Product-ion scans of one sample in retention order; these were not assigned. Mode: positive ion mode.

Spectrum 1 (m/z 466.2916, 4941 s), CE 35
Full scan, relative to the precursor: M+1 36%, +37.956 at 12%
(448.194 1000) / (325.339 434) / (406.396 118)

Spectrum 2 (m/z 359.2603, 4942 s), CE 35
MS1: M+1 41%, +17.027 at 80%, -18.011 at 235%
(341.191 1000) / (251.278 154) / (265.196 123) / (315.333 49) / (134.890 40)

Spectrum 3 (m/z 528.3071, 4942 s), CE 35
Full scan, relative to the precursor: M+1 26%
(510.252 1000) / (511.239 988) / (388.422 493) / (387.378 474) / (468.353 103) / (314.381 62) /
(467.276 40)

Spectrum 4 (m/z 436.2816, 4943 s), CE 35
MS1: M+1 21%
(418.299 1000) / (264.256 36)

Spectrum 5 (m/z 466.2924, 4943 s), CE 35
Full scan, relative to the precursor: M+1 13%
(448.266 1000) / (325.356 641) / (406.815 108) / (404.932 80) / (358.911 70) / (434.390 44) /
(416.930 31) / (294.126 30)

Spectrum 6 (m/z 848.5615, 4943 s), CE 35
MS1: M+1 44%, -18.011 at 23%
(831.522 1000) / (748.165 657) / (830.535 407) / (794.636 273) / (549.625 165) / (553.466 143) /
(821.634 129) / (629.530 123) / (690.665 101) / (702.658 101) / (788.200 93) / (713.811 77) /
(832.451 72) / (795.979 70) / (588.993 60) / (691.581 59) / (555.636 57) / (812.341 50) /
(405.884 43)

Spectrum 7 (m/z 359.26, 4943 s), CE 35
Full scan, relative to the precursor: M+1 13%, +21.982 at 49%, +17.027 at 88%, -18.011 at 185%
(341.265 1000) / (251.249 129) / (265.134 85)

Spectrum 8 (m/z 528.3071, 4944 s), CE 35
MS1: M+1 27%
(511.285 1000) / (512.285 779) / (389.414 287) / (388.464 265) / (487.572 186) / (469.330 151) /
(356.376 94) / (211.171 54) / (202.011 44) / (463.223 39) / (521.358 33) / (449.250 32)

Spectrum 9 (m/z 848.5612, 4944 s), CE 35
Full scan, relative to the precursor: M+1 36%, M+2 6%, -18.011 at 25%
(831.427 1000) / (830.450 538) / (813.540 166) / (804.941 117) / (705.506 114) / (799.476 113) /
(727.234 106) / (712.402 91) / (588.547 76) / (672.149 74) / (665.311 72) / (463.319 69) /
(394.479 69) / (673.705 67) / (421.132 66) / (789.550 59) / (713.516 54) / (812.220 49) /
(313.835 48) / (671.289 47) / (691.549 43) / (795.740 41)

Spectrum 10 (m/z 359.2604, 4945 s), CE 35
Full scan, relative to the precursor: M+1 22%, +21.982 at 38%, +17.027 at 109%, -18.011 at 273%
(341.273 1000) / (251.201 177) / (265.310 148) / (247.259 42) / (323.255 34) / (269.322 30)

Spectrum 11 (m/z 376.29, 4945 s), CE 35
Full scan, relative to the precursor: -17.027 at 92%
(341.292 1000) / (326.912 206) / (358.899 164) / (237.132 122) / (245.154 99) / (318.881 84) /
(190.010 61) / (198.914 59) / (292.254 59) / (220.098 50) / (329.370 47) / (196.059 47) /
(250.131 33)

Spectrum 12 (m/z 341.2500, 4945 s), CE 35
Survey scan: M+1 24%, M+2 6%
(325.227 1000) / (307.215 57)

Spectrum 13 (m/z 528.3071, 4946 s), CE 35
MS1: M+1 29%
(512.314 1000) / (511.577 772) / (388.440 282) / (389.411 248) / (391.482 123) / (387.380 113) /
(510.696 99) / (226.261 81) / (513.455 77) / (359.155 72) / (430.353 48) / (469.135 46) /
(206.142 36) / (165.210 30)

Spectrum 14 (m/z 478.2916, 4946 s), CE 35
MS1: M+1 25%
(460.240 1000) / (337.364 452) / (263.265 49) / (177.151 40) / (417.187 36)

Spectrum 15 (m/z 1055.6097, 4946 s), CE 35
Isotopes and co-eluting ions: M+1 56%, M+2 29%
(806.996 1000) / (713.271 959) / (1031.216 957) / (683.511 681) / (1038.033 671) / (339.751 655) /
(651.326 434) / (510.555 242) / (528.219 154)

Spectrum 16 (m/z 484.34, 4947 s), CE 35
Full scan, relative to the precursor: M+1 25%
(466.240 1000) / (426.381 141) / (423.506 135) / (424.387 131) / (435.178 127) / (456.011 118) /
(439.401 113) / (467.398 100) / (268.945 93) / (382.180 89) / (384.438 80) / (371.354 74) /
(311.372 64) / (408.439 64) / (275.105 63) / (353.212 56) / (374.437 52) / (472.425 35) /
(465.264 33) / (298.248 31)

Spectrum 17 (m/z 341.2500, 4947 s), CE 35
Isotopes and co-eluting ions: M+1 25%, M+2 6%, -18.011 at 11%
(325.233 1000) / (261.226 65) / (149.118 45)

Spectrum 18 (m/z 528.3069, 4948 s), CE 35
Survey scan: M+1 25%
(512.282 1000) / (389.422 525) / (511.183 458) / (388.818 292) / (387.796 107) / (226.251 84) /
(484.501 63) / (411.287 48) / (492.395 37) / (216.249 36) / (244.224 32)

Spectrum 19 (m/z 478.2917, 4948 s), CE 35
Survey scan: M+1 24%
(460.202 1000) / (337.372 505) / (417.244 60)

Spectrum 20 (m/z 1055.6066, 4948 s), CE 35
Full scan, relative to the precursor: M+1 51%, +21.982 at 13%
(532.963 1000) / (555.854 962) / (1037.819 739) / (586.284 660)

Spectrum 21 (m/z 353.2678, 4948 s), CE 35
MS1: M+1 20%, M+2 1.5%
(262.243 1000) / (336.406 384) / (261.224 374) / (244.255 254) / (243.306 153) / (313.285 141) /
(264.203 118) / (335.740 98) / (331.196 39) / (246.203 38) / (263.304 34) / (280.219 32) /
(188.124 31) / (337.259 31)

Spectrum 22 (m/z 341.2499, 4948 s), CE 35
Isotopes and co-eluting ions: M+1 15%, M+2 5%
(325.278 1000) / (307.338 51)

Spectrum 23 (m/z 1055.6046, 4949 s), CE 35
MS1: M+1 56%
(528.489 1000)

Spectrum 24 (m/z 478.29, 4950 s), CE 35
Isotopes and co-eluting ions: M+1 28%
(460.397 1000) / (337.271 399) / (334.341 80) / (417.304 48) / (373.309 41) / (464.466 33) /
(420.058 32)

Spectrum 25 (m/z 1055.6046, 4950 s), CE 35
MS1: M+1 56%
(1002.797 1000) / (406.853 561) / (941.578 475) / (713.681 323) / (611.601 220) / (708.714 169)

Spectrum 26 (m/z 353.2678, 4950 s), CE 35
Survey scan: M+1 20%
(262.201 1000) / (336.320 598) / (244.298 515) / (313.241 340) / (261.288 267) / (337.379 126) /
(243.166 108) / (177.214 66) / (335.675 62) / (331.169 61) / (263.771 45) / (318.354 39) /
(152.097 32) / (149.076 32)

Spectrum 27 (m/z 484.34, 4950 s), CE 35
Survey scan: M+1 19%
(466.117 1000) / (423.326 667) / (393.161 623) / (338.737 355) / (345.340 332) / (448.310 256) /
(315.349 209) / (229.274 131) / (399.736 100) / (272.873 100) / (206.969 84)

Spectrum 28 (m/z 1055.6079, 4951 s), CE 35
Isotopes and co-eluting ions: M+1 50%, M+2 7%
(1005.084 1000) / (838.238 773) / (703.577 443)

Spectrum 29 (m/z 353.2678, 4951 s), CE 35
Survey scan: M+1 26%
(262.177 1000) / (336.316 483) / (313.344 273) / (261.318 245) / (244.257 237) / (163.939 65) /
(295.020 62) / (262.982 55) / (312.739 51) / (162.972 51) / (177.151 50) / (246.278 49) /
(335.314 49) / (281.202 49) / (200.127 48) / (337.294 42) / (331.171 42) / (179.180 40) /
(282.230 35) / (243.284 34)

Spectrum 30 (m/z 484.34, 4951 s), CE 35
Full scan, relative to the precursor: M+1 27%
(466.230 1000) / (356.356 408) / (408.388 180) / (405.732 166) / (426.452 111) / (467.706 96) /
(329.305 85) / (423.346 78) / (448.419 67) / (411.155 66) / (314.095 59) / (437.738 56) /
(353.101 43) / (442.989 35) / (309.091 35) / (190.151 33) / (188.936 32)

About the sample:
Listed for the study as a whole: food metagenome, blank sample
Acquired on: LTQ-FT (Thermo Fisher Scientific)
This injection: food: Pork hum; organism: food metagenome
Dataset: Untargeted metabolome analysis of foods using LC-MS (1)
